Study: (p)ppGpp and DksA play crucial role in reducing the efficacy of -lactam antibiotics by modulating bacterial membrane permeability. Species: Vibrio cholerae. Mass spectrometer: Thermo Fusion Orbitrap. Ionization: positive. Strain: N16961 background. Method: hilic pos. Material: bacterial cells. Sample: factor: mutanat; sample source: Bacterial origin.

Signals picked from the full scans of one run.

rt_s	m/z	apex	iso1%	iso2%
455	350.8481	1.7e4	-	-
455	300.8372	1.5e4	-	-
455	306.8583	1.5e4	-	-
455	348.8430	1.4e4	-	-
455	74.0602	1.4e4	-	-
455	138.9384	1.1e4	-	-
455	372.8301	1.0e4	-	-
455	414.8147	9.9e3	-	-
455	138.0663	8.2e3	-	-
455	324.8817	8.2e3	-	-
455	554.7896	6.9e3	-	-
455	286.8603	6.3e3	-	-
457	202.8860	1.7e4	-	-
457	111.0554	1.3e4	-	-
457	326.8218	9.8e3	-	-
457	570.7635	9.3e3	-	-
457	470.8072	8.5e3	-	-
457	203.0811	7.7e3	-	-
457	340.8556	6.9e3	-	-
457	268.8638	6.7e3	-	-
457	492.7891	6.5e3	-	-
457	286.8684	6.2e3	-	-
457	222.8886	5.5e3	-	-
457	432.7861	5.3e3	-	-
457	348.0705	5.0e3	-	-
457	388.8039	4.6e3	-	-
459	266.8657	3.9e4	-	-
459	324.8244	2.8e4	-	-
459	258.8526	2.4e4	-	-
459	260.8447	1.4e4	-	-
459	382.7828	1.0e4	-	-
459	406.8275	7.2e3	-	-
459	194.8730	6.3e3	-	-
459	384.7802	6.2e3	-	-
459	386.8248	6.2e3	-	-
459	548.7815	5.9e3	-	-
459	366.8221	5.9e3	-	-
459	320.8004	5.6e3	-	-
459	446.7626	5.6e3	-	-
459	372.3190	5.4e3	-	-
459	202.8920	5.2e3	-	-
459	458.7127	5.2e3	-	-
459	382.8663	5.1e3	-	-
459	242.9045	4.7e3	-	-
459	195.1221	4.6e3	-	-
461	96.9219	2.0e4	-	-
461	276.8186	1.4e4	-	-
461	300.8631	1.2e4	-	-
461	127.1231	8.9e3	-	-
461	364.8169	8.4e3	-	-
461	238.8625	8.0e3	-	-
461	302.8424	8.0e3	-	-
461	398.7568	7.4e3	-	-
462	432.2382	3.5e4	-	-
462	162.8995	2.3e4	-	-
462	200.8939	2.2e4	-	-
462	231.0994	1.3e4	-	-
462	318.8084	9.9e3	-	-
462	399.1447	9.2e3	-	-
462	262.8418	7.6e3	-	-
462	544.7397	6.0e3	-	-
462	318.8033	5.9e3	-	-
462	546.7369	5.8e3	-	-
462	496.7340	5.4e3	-	-
462	380.7908	5.3e3	-	-
462	424.7806	5.0e3	-	-
464	199.1805	2.6e4	-	-
464	316.8112	1.5e4	-	-
464	158.9220	1.4e4	-	-
464	148.6567	7.8e3	-	-
464	364.8428	7.3e3	-	-
464	414.7308	5.5e3	-	-
464	460.7574	5.3e3	-	-
466	292.7926	1.6e4	-	-
466	254.8365	1.1e4	-	-
466	278.8159	9.7e3	-	-
466	342.7957	8.7e3	-	-
466	486.7811	6.2e3	-	-
466	476.7312	5.9e3	-	-
466	268.8055	5.7e3	-	-
466	284.8378	5.3e3	-	-
466	374.7955	5.3e3	-	-
466	564.7556	5.1e3	-	-
466	438.7752	4.8e3	-	-
466	220.8574	4.6e3	-	-
468	180.9040	2.3e4	-	-
468	340.7983	1.7e4	-	-
468	218.8600	1.4e4	-	-
468	271.1307	1.0e4	-	-
468	336.7744	1.0e4	-	-
468	400.7543	7.6e3	-	-
468	298.8710	5.7e3	-	-
468	560.7136	5.6e3	-	-
468	356.8296	5.4e3	-	-
468	392.2876	5.4e3	-	-
468	252.8575	5.1e3	-	-
469	332.7851	1.2e4	-	-
469	260.8498	8.5e3	-	-
469	270.8026	5.8e3	-	-
469	522.7578	5.3e3	-	-
469	376.7931	4.6e3	-	-
471	282.8397	1.9e4	-	-
471	141.1387	1.7e4	-	-
471	216.8679	1.4e4	-	-
471	334.7772	1.0e4	-	-
471	312.7951	8.0e3	-	-
471	276.8239	7.5e3	-	-
471	210.8468	6.7e3	-	-
471	392.7488	5.9e3	-	-
471	354.7459	5.8e3	-	-
471	586.7377	5.6e3	-	-
471	502.7549	5.5e3	-	-
471	402.7987	5.4e3	-	-
471	410.7069	5.0e3	-	-
471	498.7314	5.0e3	-	-
471	462.7547	4.6e3	-	-
471	556.7030	4.5e3	-	-
471	215.1642	4.5e3	-	-
473	316.8370	1.0e4	-	-
473	98.9190	8.2e3	-	-
473	318.8163	8.0e3	-	-
473	276.2533	7.7e3	-	-
473	278.9555	7.6e3	-	-
473	382.7959	5.2e3	-	-
473	274.2459	5.1e3	-	-
473	452.7049	4.9e3	-	-
473	578.6852	4.8e3	-	-
473	562.7112	4.6e3	-	-
475	115.0948	3.4e4	-	-
475	415.2116	2.7e4	28	-
475	334.7825	8.4e3	-	-
475	234.8913	8.2e3	-	-
475	148.0605	5.4e3	-	-
475	602.7115	5.3e3	-	-
475	247.1653	4.8e3	-	-
475	336.7880	4.6e3	-	-
477	136.0618	3.6e4	-	-
477	358.9801	1.1e4	-	-
477	152.0918	8.5e3	-	-
477	108.0557	6.7e3	-	-
477	394.7463	5.5e3	-	-
477	534.6901	4.8e3	-	-
477	540.7290	4.6e3	-	-
478	203.2230	2.8e4	-	-
478	274.8265	1.9e4	-	-
478	215.2230	1.4e4	-	-
478	352.7484	1.1e4	-	-
478	433.2417	1.1e4	-	-
478	350.7511	9.3e3	-	-
478	434.3127	8.6e3	-	-
478	330.7665	5.4e3	-	-
478	195.1224	5.1e3	-	-
478	376.7749	4.7e3	-	-
480	302.7457	5.7e3	-	-
482	360.9780	6.9e3	-	-
482	478.7289	4.9e3	-	-
484	74.0966	3.1e4	-	-
484	234.8339	1.4e4	-	-
484	348.7591	1.0e4	-	-
484	133.1336	7.5e3	-	-
484	284.7795	7.1e3	-	-
484	198.8760	5.2e3	-	-
485	196.8779	2.7e4	-	-
485	394.2895	2.1e4	-	-
485	156.0768	1.7e4	-	-
485	298.8136	1.4e4	-	-
485	356.7722	1.2e4	-	-
485	404.6990	6.7e3	-	-
485	328.7691	6.4e3	-	-
485	514.7053	4.7e3	-	-
487	286.7767	8.7e3	-	-
487	492.7052	7.1e3	-	-
487	195.1222	5.1e3	-	-
489	376.2596	1.8e4	-	-
489	294.7899	1.0e4	-	-
489	366.7251	9.5e3	-	-
489	358.7698	6.6e3	-	-
489	236.8315	5.7e3	-	-
489	306.7872	5.6e3	-	-
489	139.9147	5.4e3	-	-
489	416.7283	5.3e3	-	-
489	134.0813	5.1e3	-	-
489	576.6875	5.1e3	-	-
491	368.7224	1.2e4	-	-
491	390.7696	7.1e3	-	-
493	468.6789	5.8e3	-	-
493	466.6815	5.1e3	-	-
493	526.6376	4.9e3	-	-
494	392.7669	4.5e3	-	-
496	161.1285	1.5e4	-	-
496	552.6612	5.1e3	-	-
496	432.7023	4.8e3	-	-
496	362.7068	4.6e3	-	-
500	73.0843	5.5e3	-	-
500	306.7400	4.6e3	-	-
500	142.1339	4.6e3	-	-
501	270.8105	1.1e4	-	-
501	350.7566	6.6e3	-	-
501	370.7199	6.4e3	-	-
501	360.7093	6.4e3	-	-
501	195.1226	5.9e3	-	-
501	315.2121	5.4e3	-	-
501	394.3469	5.1e3	-	-
503	116.0707	1.1e4	-	-
503	133.0972	9.8e3	-	-
503	115.0868	7.1e3	-	-
503	144.1496	5.6e3	-	-
503	306.2720	4.5e3	-	-
505	203.0811	9.6e3	-	-
505	406.7435	5.1e3	-	-
507	132.1020	1.1e4	-	-
507	145.1336	7.5e3	-	-
507	346.7405	6.9e3	-	-
507	580.7294	5.1e3	-	-
507	554.7056	5.0e3	-	-
508	250.8653	1.0e4	-	-
508	207.0507	6.9e3	-	-
508	116.0529	5.0e3	-	-
510	280.9833	7.0e3	-	-
510	128.1071	5.1e3	-	-
512	130.0863	3.2e4	-	-
512	84.0809	1.8e4	-	-
512	128.0707	1.3e4	-	-
512	175.1329	8.5e3	-	-
512	332.8110	6.7e3	-	-
512	272.8079	6.4e3	-	-
512	90.1108	4.9e3	-	-
514	191.1390	9.0e3	-	-
514	296.9572	6.5e3	-	-
514	354.9158	5.5e3	-	-
516	251.0307	1.0e4	-	-
516	174.0874	7.4e3	-	-
516	99.0918	7.0e3	-	-
516	189.1598	5.5e3	-	-
517	112.0870	3.6e4	-	-
517	213.0748	2.5e4	-	-
517	235.0568	1.4e4	-	-
517	146.0925	1.3e4	-	-
517	129.1136	1.3e4	-	-
517	197.1009	9.3e3	-	-
517	173.1033	7.6e3	-	-
517	128.0819	5.2e3	-	-
517	287.0074	4.5e3	-	-
519	70.0653	2.3e4	-	-
519	145.1084	1.4e4	-	-
519	148.1081	1.1e4	-	-
519	152.8883	6.6e3	-	-
521	122.0813	4.1e4	-	-
521	232.1656	8.3e3	-	-
521	115.0503	5.2e3	-	-
523	382.6989	1.0e4	-	-
523	195.1227	6.8e3	-	-
523	86.0966	5.8e3	-	-
523	144.1383	5.1e3	-	-
524	118.0864	1.4e4	-	-
526	263.2492	7.3e3	-	-
526	226.1590	5.4e3	-	-
526	305.2517	5.2e3	-	-
528	174.8960	2.2e4	-	-
528	406.7436	6.1e3	-	-
530	408.7229	6.7e3	-	-
530	612.1822	4.7e3	-	-
531	473.2648	1.1e4	-	-
531	292.7979	7.6e3	-	-
531	366.7307	6.3e3	-	-
533	98.0714	5.2e3	-	-
535	344.7431	8.4e3	-	-
537	94.9297	4.0e4	-	-
537	484.2543	6.9e3	-	-
537	288.7820	6.3e3	-	-
539	364.7330	7.8e3	-	-
539	195.1224	6.9e3	-	-
539	444.6524	4.6e3	-	-
539	594.6591	4.5e3	-	-
540	360.9780	4.8e3	-	-
540	392.6518	4.6e3	-	-
542	311.2443	6.5e3	-	-
542	263.2490	6.1e3	-	-
544	172.8514	5.6e3	-	-
546	169.0374	5.0e3	-	-
546	124.0244	4.7e3	-	-
546	142.1339	4.5e3	-	-
547	334.7903	6.6e3	-	-
547	73.0843	4.6e3	-	-
547	542.6116	4.6e3	-	-
549	165.0509	1.8e4	-	-
549	537.1658	8.2e3	-	-
551	297.2286	3.2e4	17	-
551	283.2129	1.5e4	-	-
551	297.0583	7.0e3	-	-
553	171.1492	4.3e4	-	-
553	176.0932	4.5e3	-	-
555	181.0285	3.8e4	-	-
555	136.0618	3.1e4	-	-
555	276.2533	7.1e3	-	-
556	214.8499	6.8e3	-	-
556	544.6558	4.6e3	-	-
558	360.8141	5.0e3	-	-
560	420.6730	5.9e3	-	-
562	328.7692	4.7e3	-	-
563	351.3299	5.5e3	-	-
565	286.7845	9.9e3	-	-
565	200.1838	4.6e3	-	-
567	668.5913	4.6e3	-	-
567	227.1754	4.6e3	-	-
569	355.0116	5.3e3	-	-
570	195.1227	7.6e3	-	-
570	137.0459	6.1e3	-	-
570	191.1040	4.5e3	-	-
572	115.0948	3.5e4	-	-
572	508.6792	6.1e3	-	-
572	221.1384	5.3e3	-	-
576	144.1383	6.2e3	-	-
578	212.8518	2.4e4	-	-
578	442.6549	5.8e3	-	-
578	554.7057	5.1e3	-	-
581	518.5851	4.5e3	-	-
583	282.2792	6.5e3	-	-
583	544.6558	5.0e3	-	-
583	143.1067	4.7e3	-	-
585	460.6264	5.5e3	-	-
585	176.0931	5.0e3	-	-
585	562.6271	4.6e3	-	-
586	200.1281	4.7e3	-	-
588	380.7070	5.1e3	-	-
590	436.6472	4.6e3	-	-
593	308.7665	1.4e4	-	-
593	203.0855	9.0e3	-	-
593	520.6295	4.7e3	-	-
595	510.6768	6.1e3	-	-
595	158.0965	6.0e3	-	-
595	611.1850	5.9e3	38	-
595	608.6356	4.8e3	-	-
597	684.2029	8.2e3	-	-
597	186.1601	7.9e3	-	-
597	75.0554	4.9e3	-	-
601	199.2057	1.1e4	-	-
602	140.0020	5.5e4	-	-
602	408.7411	5.6e3	-	-
602	446.6789	4.7e3	-	-
604	312.7615	5.5e3	-	-
604	556.7032	4.8e3	-	-
608	195.1225	6.4e3	-	-
608	374.7439	6.2e3	-	-
609	570.6797	6.5e3	-	-
609	468.5817	5.1e3	-	-
611	596.7034	6.0e3	-	-
613	276.2533	5.8e3	-	-
613	364.3422	5.2e3	-	-
615	263.2492	8.9e3	-	-
615	558.5854	5.2e3	-	-
615	482.6555	5.0e3	-	-
615	378.6751	5.0e3	-	-
616	188.1758	7.4e3	-	-
616	484.6530	5.8e3	-	-
620	310.7639	1.3e4	-	-
620	538.1626	4.9e3	-	-
620	516.5877	4.7e3	-	-
620	378.6810	4.5e3	-	-
622	112.0506	7.9e3	-	-
622	410.7203	6.0e3	-	-
622	136.0758	5.4e3	-	-
624	290.8004	1.5e4	-	-
624	195.1227	6.7e3	-	-
624	215.1642	4.8e3	-	-
625	228.8180	1.1e4	-	-
629	340.6855	5.0e3	-	-
631	221.1536	5.5e3	-	-
631	408.6262	4.5e3	-	-
632	384.6964	1.2e4	-	-
634	85.1013	2.3e4	-	-
634	214.8500	5.8e3	-	-
636	255.2319	4.7e3	-	-
636	392.6516	4.6e3	-	-
636	457.2716	4.6e3	-	-
638	362.7144	7.4e3	-	-
638	392.2878	4.7e3	-	-
639	355.0116	5.3e3	-	-
639	371.1014	5.0e3	-	-
641	372.3190	5.8e3	-	-
641	306.2720	4.7e3	-	-
645	178.8735	2.8e4	-	-
645	158.1733	4.8e3	-	-
645	544.6559	4.7e3	-	-
647	456.6315	4.6e3	-	-
650	308.7719	7.0e3	-	-
650	276.2533	6.4e3	-	-
650	468.5819	4.9e3	-	-
652	157.1700	3.5e4	-	-
652	116.0529	5.2e3	-	-
654	94.9297	4.1e4	-	-
654	263.2493	8.6e3	-	-
654	608.6358	6.4e3	-	-
654	266.8392	4.5e3	-	-
655	232.8418	1.1e4	-	-
655	426.6943	6.4e3	-	-
655	288.2251	4.6e3	-	-
657	572.6771	5.6e3	-	-
657	248.7814	5.1e3	-	-
657	610.6330	5.0e3	-	-
